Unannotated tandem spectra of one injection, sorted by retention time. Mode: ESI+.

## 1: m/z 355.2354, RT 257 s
[355.2331, 100];[105.0415, 45];[260.0888, 42];[275.1133, 22]
[353.2188, 22];[335.2082, 20];[353.1905, 11];[244.0955, 10]
[245.0644, 8];[133.0741, 7];[353.1623, 6];[93.0402, 6]
[189.0983, 6];[86.0647, 5];[185.0634, 5];[127.0059, 5]
[261.0900, 5];[161.1130, 5];[217.0617, 5]

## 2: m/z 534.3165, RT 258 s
[184.0527, 100];[104.0784, 24];[534.3166, 16];[185.0554, 8]
[86.0662, 5];[105.0818, 3];[516.3043, 3];[124.9738, 3]
[258.0936, 3];[531.3185, 2];[151.0878, 2]

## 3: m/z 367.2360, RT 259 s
[367.2353, 100];[105.0423, 11];[144.0578, 4];[135.0226, 3]
[303.1902, 3];[347.2100, 3];[93.0377, 3];[107.0560, 3]
[337.1997, 3]

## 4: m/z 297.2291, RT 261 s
[145.0769, 100];[121.0742, 18];[93.0398, 12];[95.0554, 11]
[135.0929, 11];[149.1078, 10];[81.0391, 10];[83.0546, 8]
[131.0593, 7];[147.0932, 7];[169.0790, 7];[107.0576, 6]
[133.0767, 6];[146.0807, 6];[284.1630, 5];[91.0240, 5]
[197.1135, 5];[119.0583, 5];[233.2056, 5];[171.0944, 5]
[109.0730, 5];[130.0524, 4]

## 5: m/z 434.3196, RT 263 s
[416.3084, 100];[417.3114, 33];[105.0413, 25];[230.1735, 19]
[137.0203, 15];[398.2958, 12];[142.0983, 9];[204.1552, 9]
[232.1520, 9];[277.2021, 8];[293.2003, 7];[177.1071, 7]
[308.2090, 7];[124.0100, 6];[95.0564, 6];[145.0179, 5]
[135.0933, 5];[418.3170, 5];[106.0460, 5];[414.2934, 5]
[98.9549, 5];[122.0700, 5]

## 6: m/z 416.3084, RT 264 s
[276.1813, 100];[105.0415, 48];[277.1829, 33];[416.3105, 29]
[304.2144, 19];[142.0982, 16];[204.1525, 15];[218.1726, 13]
[398.2973, 12];[232.1542, 10];[293.1993, 9];[389.2079, 8]
[371.2027, 7];[159.0959, 6];[185.0220, 5];[205.1619, 5]
[413.2974, 4];[230.1730, 4];[258.1662, 4];[99.0514, 4]
[184.0512, 4];[86.0648, 4]

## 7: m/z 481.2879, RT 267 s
[481.2888, 100];[105.0412, 7];[479.2642, 6];[306.1955, 5]
[479.3139, 3];[184.0532, 3];[133.0749, 2];[144.0555, 2]
[467.3569, 2];[95.0560, 2];[465.2947, 2];[288.1853, 2]
[421.2681, 2];[468.3598, 2];[90.9471, 2];[97.0338, 2]
[376.2514, 2];[423.2834, 2];[187.1305, 1];[466.2988, 1]
[150.1044, 1];[181.0662, 1]

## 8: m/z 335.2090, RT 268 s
[335.2092, 100];[105.0410, 32];[333.1939, 23];[320.2447, 15]
[95.0546, 13];[159.0940, 13];[164.0547, 12];[165.0652, 10]
[123.0532, 9]

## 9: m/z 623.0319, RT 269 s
[623.0311, 100];[540.0026, 87];[477.9845, 32];[558.0153, 23]
[393.9613, 17];[475.9886, 16];[455.9814, 15];[413.9716, 12]
[415.9663, 12];[541.0052, 11];[331.9401, 9];[351.9499, 6]
[289.9284, 5];[457.9814, 5];[353.9448, 4];[287.9392, 4]

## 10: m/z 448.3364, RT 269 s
[232.1522, 100];[448.3350, 57];[105.0412, 37];[214.1403, 36]
[416.3084, 24];[233.1557, 22];[417.3119, 10];[230.1729, 7]
[151.0883, 6];[398.2968, 6];[142.0982, 6];[215.1447, 5]
[169.1003, 5];[133.0772, 5];[399.2999, 4];[183.1171, 4]
[446.3226, 4];[106.0448, 3];[318.2278, 3];[204.1564, 3]
[187.1130, 2];[277.2015, 2]

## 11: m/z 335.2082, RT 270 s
[335.2069, 100];[333.1944, 15];[131.0596, 7];[195.0735, 6]
[147.0594, 5];[318.2003, 4]

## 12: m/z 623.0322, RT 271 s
[623.0317, 100];[540.0032, 90];[477.9844, 32];[558.0145, 29]
[393.9620, 20];[455.9823, 16];[475.9896, 15];[413.9694, 15]
[415.9668, 13];[541.0062, 10];[331.9419, 10];[351.9498, 8]
[457.9802, 5];[289.9280, 5];[269.9254, 5];[353.9431, 4]
[391.9635, 4]

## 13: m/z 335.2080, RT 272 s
[335.2079, 100];[156.0566, 8];[333.1895, 7];[241.0944, 5]
[95.0558, 5];[259.1031, 4];[86.0677, 4];[133.0764, 4]
[149.0717, 4];[253.0808, 4];[161.1043, 4];[277.1620, 3]
[137.0706, 3]

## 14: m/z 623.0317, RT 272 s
[623.0315, 100];[540.0034, 82];[477.9842, 30];[558.0129, 25]
[455.9818, 17];[393.9624, 17];[475.9882, 15];[413.9700, 12]
[415.9655, 12];[541.0074, 10];[331.9397, 8];[351.9520, 7]
[457.9793, 6];[289.9299, 5];[290.9132, 4]

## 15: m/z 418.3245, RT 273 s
[119.0582, 100];[120.0625, 32];[418.3240, 25];[276.1837, 24]
[105.0424, 21];[359.2054, 19];[135.0550, 16];[107.0542, 8]
[400.3092, 7];[360.2071, 6];[133.0387, 6];[393.1822, 6]
[195.0984, 6];[136.0613, 5];[127.0070, 5];[185.0743, 5]
[106.0414, 5];[117.0436, 4];[277.1832, 4];[91.0231, 4]
[246.2051, 4];[375.1797, 4]

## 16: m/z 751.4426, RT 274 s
[437.1880, 100];[438.1889, 29];[335.2063, 10];[367.2365, 10]
[184.0519, 7];[439.1931, 6];[749.3914, 5];[748.4543, 5]
[439.2701, 5];[751.4437, 5];[293.1986, 5];[749.4527, 4]
[357.1948, 4];[407.2308, 4];[515.2567, 4];[730.4363, 4]
[359.2187, 4];[465.2546, 4];[401.2229, 4];[574.4255, 4]
[221.1021, 3];[309.2016, 3]

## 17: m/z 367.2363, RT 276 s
[367.2364, 100];[365.2147, 19];[347.2676, 14];[247.0789, 11]
[349.2150, 10];[231.0744, 10];[105.0411, 9];[273.0862, 8]
[320.2107, 8];[346.2682, 7];[107.0203, 6];[177.1071, 6]
[195.0472, 6];[243.0716, 5];[251.0761, 5];[253.0344, 5]

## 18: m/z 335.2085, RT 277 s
[335.2075, 100];[294.2298, 7];[109.0740, 5];[287.1010, 5]
[296.2443, 5];[176.1219, 4];[67.0214, 4];[129.0424, 4]
[161.1114, 4];[267.0768, 3];[333.1671, 3];[97.0696, 3]
[231.0737, 3];[93.0397, 3];[107.0561, 3];[105.0418, 3]
[81.0390, 3];[163.0879, 3];[147.0560, 3];[269.0908, 3]
[273.0900, 2];[242.0959, 2]

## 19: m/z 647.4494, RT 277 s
[335.2082, 100];[336.2108, 30];[318.2879, 19];[337.2234, 14]
[184.0533, 9];[645.4242, 5];[133.0761, 5];[645.3875, 5]
[644.0164, 4];[319.2916, 4];[253.1713, 4];[644.3417, 3]
[196.1033, 3];[644.4219, 3];[118.0489, 3];[331.1743, 3]
[109.0751, 3];[282.2632, 3];[155.0592, 3];[253.1265, 3]
[147.0204, 3]

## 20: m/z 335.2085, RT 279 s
[335.2083, 100];[319.2120, 7];[135.0931, 5];[277.1637, 5]
[86.0685, 4];[159.0946, 4];[249.1333, 3];[121.0756, 3]
[95.0558, 3];[134.0797, 3];[333.1898, 3];[185.0405, 3]
[267.0797, 3];[291.1863, 3];[105.0411, 3];[201.1452, 3]
[149.0702, 2];[269.0927, 2];[193.1185, 2];[84.9283, 2]
[100.0829, 2]

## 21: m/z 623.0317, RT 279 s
[623.0323, 100];[540.0039, 85];[477.9848, 32];[558.0151, 29]
[393.9624, 18];[475.9903, 18];[455.9806, 15];[415.9658, 11]
[413.9700, 10];[331.9415, 8];[541.0072, 7];[457.9769, 6]
[289.9286, 5];[293.2003, 5]

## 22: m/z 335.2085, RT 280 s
[335.2075, 100];[333.1862, 6];[229.0552, 5];[232.1879, 4]
[319.2160, 4];[159.0914, 4];[294.2263, 3];[333.1544, 3]
[213.0581, 3];[133.0762, 3];[145.0280, 3];[84.0504, 3]
[130.9770, 2];[285.0872, 2];[119.0579, 2];[105.0420, 2]
[249.0733, 2];[276.2206, 2];[147.0899, 2];[247.0662, 2]
[130.0400, 2]

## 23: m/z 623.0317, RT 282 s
[540.0029, 100];[623.0314, 99];[477.9839, 41];[558.0151, 36]
[393.9625, 21];[455.9831, 18];[475.9897, 16];[415.9653, 13]
[413.9675, 13];[331.9437, 8];[541.0031, 8];[351.9502, 7]
[457.9781, 6];[395.9587, 5];[289.9298, 5];[290.9135, 5]
[269.9220, 5];[352.9337, 5];[411.9737, 4]

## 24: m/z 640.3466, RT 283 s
[337.2626, 100];[188.0713, 39];[556.3014, 37];[338.2665, 26]
[538.2892, 18];[152.0468, 16];[557.3038, 14];[140.0456, 11]
[220.0194, 11];[122.0332, 10];[206.0836, 10];[294.0605, 8]
[170.0593, 7];[604.3231, 6];[539.2936, 6];[586.3111, 6]
[189.0758, 5];[276.0480, 4];[106.0371, 3];[134.0359, 3]
[339.2688, 3];[295.0639, 2]

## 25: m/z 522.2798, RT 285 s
[337.2629, 100];[338.2658, 28];[172.9991, 17];[154.9871, 14]
[350.2592, 13];[263.2218, 12];[98.9553, 11];[88.0090, 10]
[95.0562, 6];[106.0219, 5];[109.0733, 5];[245.2106, 5]
[81.0385, 4];[123.0902, 4];[351.2629, 4];[163.1263, 3]
[264.2249, 3];[121.0745, 3];[339.2694, 3];[147.0928, 3]
[161.1101, 3];[135.0914, 3]

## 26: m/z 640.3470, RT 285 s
[337.2636, 100];[556.3011, 36];[338.2663, 28];[188.0719, 27]
[538.2901, 18];[557.3051, 13];[220.0169, 9];[122.0337, 9]
[294.0583, 8];[140.0445, 8];[152.0475, 7];[586.3116, 6]
[206.0841, 6];[170.0586, 5];[204.0683, 4];[539.2939, 4]
[339.2714, 3];[250.0284, 3];[568.2978, 3];[189.0751, 3]
[558.3095, 3];[637.3979, 2]

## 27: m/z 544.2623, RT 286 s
[457.2272, 100];[337.2628, 42];[207.9776, 29];[439.2155, 27]
[544.2621, 25];[458.2291, 25];[120.9393, 22];[338.2657, 17]
[361.2634, 13];[194.9834, 12];[377.2593, 11];[440.2205, 10]
[105.0405, 9];[473.1948, 9];[184.0527, 8];[95.0555, 8]
[541.3413, 7];[109.0739, 7];[175.1283, 6];[176.9701, 5]
[119.0564, 5];[133.0746, 5]

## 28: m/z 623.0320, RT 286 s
[623.0314, 100];[540.0025, 88];[477.9848, 34];[558.0153, 30]
[455.9818, 18];[475.9860, 17];[393.9615, 15];[413.9700, 11]
[541.0069, 11];[331.9417, 11];[415.9651, 9];[351.9498, 9]
[289.9310, 7];[457.9799, 6];[269.9234, 5];[291.9277, 5]
[473.1887, 4]

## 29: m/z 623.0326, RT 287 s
[623.0306, 100];[540.0027, 94];[477.9830, 37];[558.0113, 29]
[393.9606, 21];[475.9872, 19];[455.9806, 18];[415.9686, 14]
[413.9706, 11];[331.9423, 8];[541.0089, 8];[351.9484, 6]
[457.9771, 5];[289.9314, 5]

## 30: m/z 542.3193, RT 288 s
[146.9575, 100];[337.2625, 66];[483.2441, 49];[184.0528, 38]
[542.3167, 21];[338.2669, 13];[484.2499, 13];[86.0678, 11]
[359.2468, 9];[109.0734, 5];[95.0567, 5];[147.9591, 4]
[137.1072, 4];[339.2678, 4];[485.2582, 4];[121.0733, 4]
[175.1245, 3];[539.3250, 3];[185.0517, 3];[439.2094, 3]
[360.2466, 3];[382.3234, 3]

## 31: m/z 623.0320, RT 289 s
[623.0311, 100];[540.0032, 84];[477.9846, 34];[558.0162, 29]
[393.9622, 20];[475.9885, 17];[455.9829, 17];[413.9684, 12]
[415.9671, 11];[541.0087, 9];[351.9519, 8];[457.9756, 7]
[473.1953, 6];[331.9448, 6]

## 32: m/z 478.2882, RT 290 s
[337.2626, 100];[338.2661, 24];[306.2665, 20];[95.0560, 6]
[307.2699, 5];[263.2213, 5];[109.0732, 4];[154.9870, 4]
[81.0388, 4];[98.9549, 4];[172.9987, 3];[339.2691, 3]
[121.0742, 3];[123.0905, 3];[147.0928, 2];[216.0448, 2]
[133.0761, 2];[135.0909, 2];[93.0399, 2];[107.0572, 2]

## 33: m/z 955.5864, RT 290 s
[478.2882, 100];[337.2627, 89];[479.2909, 27];[460.2758, 25]
[338.2659, 18];[306.2669, 7];[461.2796, 6];[417.2329, 4]
[480.2932, 4];[216.0455, 4];[263.2218, 4];[339.2707, 3]
[198.0334, 2]

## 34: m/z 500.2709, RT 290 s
[457.2273, 100];[498.3325, 52];[337.2645, 34];[458.2301, 28]
[439.2166, 16];[194.9843, 14];[500.2714, 10];[338.2664, 9]
[120.9394, 8];[377.2519, 8];[105.0422, 7];[459.2340, 5]
[473.1955, 5];[145.9733, 5];[176.9725, 5];[86.0667, 4]
[378.2595, 4];[440.2161, 3];[93.0409, 3];[474.1973, 3]
[168.0596, 3];[163.9842, 3]

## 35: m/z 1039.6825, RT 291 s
[520.3367, 100];[521.3400, 29];[184.0528, 19];[1039.6827, 13]
[104.0786, 12];[522.3427, 5];[502.3248, 5]

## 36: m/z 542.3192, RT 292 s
[483.2432, 100];[104.0785, 39];[484.2463, 28];[146.9578, 20]
[542.3192, 14];[337.2628, 12];[184.0522, 8];[86.0658, 5]
[485.2498, 4];[502.3267, 3];[105.0818, 3];[338.2659, 3]
[473.1926, 3];[439.2140, 2];[337.1928, 2]

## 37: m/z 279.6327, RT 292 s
[184.0526, 100];[104.0785, 37];[112.9639, 33];[95.0560, 22]
[124.9738, 21];[162.9240, 20];[192.9370, 15];[180.9368, 15]
[240.0835, 15];[81.0388, 14];[136.9066, 13];[198.9481, 13]
[130.9766, 13];[86.0657, 11];[210.9483, 11];[228.9598, 9]
[139.0070, 7];[154.9189, 7];[158.0153, 7];[121.0756, 6]
[107.0577, 6];[67.0212, 6]

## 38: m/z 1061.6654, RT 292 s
[542.3192, 100];[483.2436, 50];[104.0784, 45];[543.3210, 34]
[1061.6615, 12];[520.3314, 11];[544.3297, 10];[484.2483, 8]
[521.3404, 6];[184.0533, 3];[485.2567, 3];[86.0650, 3]
[502.3261, 3];[105.0813, 2];[391.2379, 2];[539.3121, 2]
[146.9597, 2]

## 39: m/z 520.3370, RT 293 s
[184.0526, 100];[104.0785, 26];[520.3359, 13];[124.9733, 7]
[185.0558, 6];[86.0659, 5];[502.3250, 3];[337.2633, 3]
[258.0951, 2]

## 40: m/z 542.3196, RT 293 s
[483.2439, 100];[104.0783, 36];[484.2439, 29];[146.9568, 25]
[184.0532, 14];[542.3170, 13];[337.2659, 13];[86.0658, 8]
[485.2494, 7];[539.3741, 7];[540.3747, 7];[338.2641, 5]
[205.9995, 4];[439.2159, 3];[347.1696, 3];[473.1942, 3]

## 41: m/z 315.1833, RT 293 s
[187.0908, 100];[213.1092, 15];[315.1834, 15];[171.0587, 13]
[199.0914, 10];[147.0557, 10];[145.0405, 9];[157.0414, 9]
[188.0953, 7];[227.1254, 6];[269.1767, 6];[209.1135, 5]
[173.0739, 4];[159.0931, 4];[131.0590, 4];[171.0960, 4]
[251.1634, 3];[129.0437, 3];[271.1913, 3];[143.0617, 3]
[117.0422, 3];[149.0721, 3]

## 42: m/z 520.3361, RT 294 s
[184.0525, 100];[104.0786, 22];[520.3361, 15];[185.0553, 7]
[86.0655, 6];[124.9735, 6];[337.2610, 6];[502.3266, 4]

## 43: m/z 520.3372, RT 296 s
[184.0527, 100];[104.0791, 21];[520.3352, 12];[124.9745, 6]
[185.0564, 6];[337.2637, 4];[86.0649, 4];[517.3755, 4]
[502.3209, 2];[105.0824, 2]

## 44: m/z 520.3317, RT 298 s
[184.0524, 100];[86.0294, 77];[104.0777, 18];[520.3316, 16]
[337.2622, 10];[185.0575, 6];[338.2655, 6];[502.3209, 6]
[87.0332, 6];[503.3231, 3];[124.9732, 3];[86.0659, 3]
[517.3773, 3];[518.3583, 2];[258.0958, 2];[166.0419, 2]

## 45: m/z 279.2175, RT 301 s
[95.0559, 100];[81.0388, 78];[67.0214, 29];[109.0734, 27]
[93.0400, 19];[79.0225, 17];[121.0743, 17];[131.0593, 15]
[173.1105, 14];[107.0577, 14];[123.0901, 11];[135.0910, 11]
[145.0776, 10];[105.0410, 9];[133.0769, 9];[91.0239, 8]
[149.1079, 8];[96.0595, 8];[159.0932, 7];[82.0413, 6]
[151.1241, 5];[137.1087, 5]

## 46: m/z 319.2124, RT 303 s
[317.1649, 100];[319.2124, 68];[110.9474, 46];[301.1999, 41]
[128.9612, 31];[253.1786, 17];[109.0740, 13];[121.0732, 13]
[161.0713, 13];[243.1864, 12];[159.0974, 11];[277.0979, 10]
[292.1201, 9];[189.1100, 9];[112.0811, 9];[165.0671, 8]
[223.0841, 8];[135.0922, 8];[175.0918, 8];[135.0562, 8]
[203.0527, 8];[178.0097, 8]

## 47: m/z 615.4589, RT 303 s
[319.2120, 100];[320.2154, 21];[301.2007, 17];[302.2039, 4]
[321.2176, 2]

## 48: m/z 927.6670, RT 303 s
[335.1784, 100];[353.1895, 74];[595.4006, 42];[317.1663, 41]
[341.1956, 39];[336.1818, 22];[613.4111, 20];[631.4238, 18]
[596.4037, 15];[354.1939, 14];[371.2001, 12];[318.1704, 7]
[614.4167, 7];[632.4320, 5];[457.2269, 4];[597.4041, 4]
[337.1750, 3];[355.1940, 3];[337.2594, 2];[473.1896, 2]

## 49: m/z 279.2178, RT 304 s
[81.0386, 100];[95.0562, 98];[67.0213, 42];[109.0729, 31]
[79.0230, 22];[93.0408, 21];[107.0574, 15];[131.0593, 13]
[119.0572, 12];[105.0417, 12];[149.1087, 10];[121.0745, 10]
[159.0933, 9];[145.0773, 9];[149.0714, 9];[136.9060, 8]
[173.1087, 8];[123.0905, 8];[135.0924, 7];[91.0261, 7]
[117.0422, 6];[133.0765, 6]

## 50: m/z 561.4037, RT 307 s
[561.4035, 100];[473.1906, 15];[235.1868, 12];[559.3825, 12]
[558.4583, 10];[253.1988, 9];[558.4220, 9];[184.0533, 9]
[263.2228, 7];[559.2980, 6];[317.1958, 6];[154.9882, 6]
[335.1807, 5];[193.1789, 5];[349.1764, 5];[137.0713, 5]
[319.2063, 5];[86.0672, 5];[123.0916, 5];[558.3764, 5]
[163.0908, 5];[261.1341, 5]

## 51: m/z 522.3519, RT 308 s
[184.0523, 100];[104.0785, 30];[522.3513, 15];[185.0560, 10]
[124.9723, 6];[86.0658, 6];[520.3318, 5];[351.1733, 4]
[258.0940, 3];[504.3404, 3];[339.2711, 3];[105.0398, 2]
[369.1880, 2];[317.2027, 2];[519.3218, 2]

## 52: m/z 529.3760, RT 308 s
[529.3744, 100];[527.4171, 16];[509.3549, 7];[427.3248, 6]
[105.0405, 6];[317.1907, 5];[368.2720, 5];[527.3672, 5]
[527.3318, 5];[324.2413, 4];[184.0542, 4];[318.2019, 3]
[351.1752, 3];[132.0765, 3];[86.0664, 3];[485.3239, 3]
[233.0932, 3];[277.2046, 3];[307.2317, 3];[293.1925, 3]
[306.2392, 2];[350.2521, 2]

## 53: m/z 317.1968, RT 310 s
[317.1961, 100];[151.0867, 4];[239.0714, 3];[278.2086, 2]
[156.9939, 2];[147.0921, 2];[207.0521, 2];[107.0215, 2]
[207.0752, 2];[152.0896, 2];[177.0461, 2];[187.0604, 2]
[133.0779, 2];[148.0930, 2];[117.0402, 2];[171.0981, 2]
[167.0132, 2];[187.0924, 1];[236.0900, 1]

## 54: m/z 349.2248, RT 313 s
[349.2238, 100];[105.0432, 4];[333.1837, 3]

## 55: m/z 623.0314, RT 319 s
[623.0314, 100];[540.0036, 78];[477.9852, 29];[558.0158, 22]
[455.9802, 16];[393.9615, 15];[475.9905, 15];[413.9681, 11]
[331.9434, 10];[415.9614, 9];[541.0047, 8];[351.9500, 7]
[289.9318, 5];[457.9781, 5];[478.9857, 4];[269.9204, 4]

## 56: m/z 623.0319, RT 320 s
[623.0323, 100];[540.0040, 92];[477.9859, 33];[558.0153, 29]
[393.9634, 19];[475.9868, 15];[413.9710, 14];[455.9817, 14]
[541.0050, 10];[415.9666, 10];[351.9518, 9];[331.9444, 8]
[457.9777, 6];[289.9289, 5];[290.9155, 4]

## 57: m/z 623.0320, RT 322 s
[623.0317, 100];[540.0036, 93];[477.9849, 32];[558.0152, 24]
[475.9898, 17];[455.9827, 14];[393.9627, 13];[331.9423, 12]
[415.9660, 12];[413.9688, 12];[351.9514, 8];[541.0023, 7]
[457.9805, 6];[289.9279, 5];[391.9685, 5];[291.9233, 4]
[287.9371, 4]

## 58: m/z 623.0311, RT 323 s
[623.0316, 100];[540.0027, 92];[477.9831, 35];[558.0150, 29]
[393.9616, 21];[475.9890, 18];[455.9807, 17];[413.9681, 16]
[415.9664, 12];[331.9424, 10];[541.0054, 10];[351.9514, 8]
[289.9302, 5];[290.9126, 5];[478.9792, 4]

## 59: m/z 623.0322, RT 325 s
[623.0304, 100];[540.0027, 87];[477.9827, 33];[558.0147, 24]
[475.9866, 19];[393.9640, 17];[455.9805, 13];[415.9662, 12]
[541.0060, 11];[331.9436, 11];[413.9693, 9];[351.9488, 7]
[395.9607, 6];[457.9788, 6];[289.9319, 5];[329.9475, 4]

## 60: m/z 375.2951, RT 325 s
[375.2942, 100];[249.1468, 74];[250.1540, 70];[251.1610, 35]
[235.1311, 33];[223.1304, 31];[209.1131, 27];[195.0965, 19]
[157.0778, 19];[211.1309, 16];[208.1050, 13];[236.1412, 12]
[183.0954, 10];[234.1255, 10];[181.0803, 10];[210.1177, 9]
[193.0804, 8];[169.0795, 8];[237.1452, 7];[252.1641, 6]
[197.1096, 6];[291.1958, 6]

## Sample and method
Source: Leratiomyces ceres
Acquired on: impact HD
Study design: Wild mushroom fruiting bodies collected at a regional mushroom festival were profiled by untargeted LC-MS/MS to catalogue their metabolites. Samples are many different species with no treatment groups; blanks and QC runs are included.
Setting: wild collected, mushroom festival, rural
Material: mushroom fruiting body tissue
Extract: methanol
Data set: Mount Pisgah Mushrooms 2019 Samples
Tags: Mushrooms, Mount Pisgah
MassIVE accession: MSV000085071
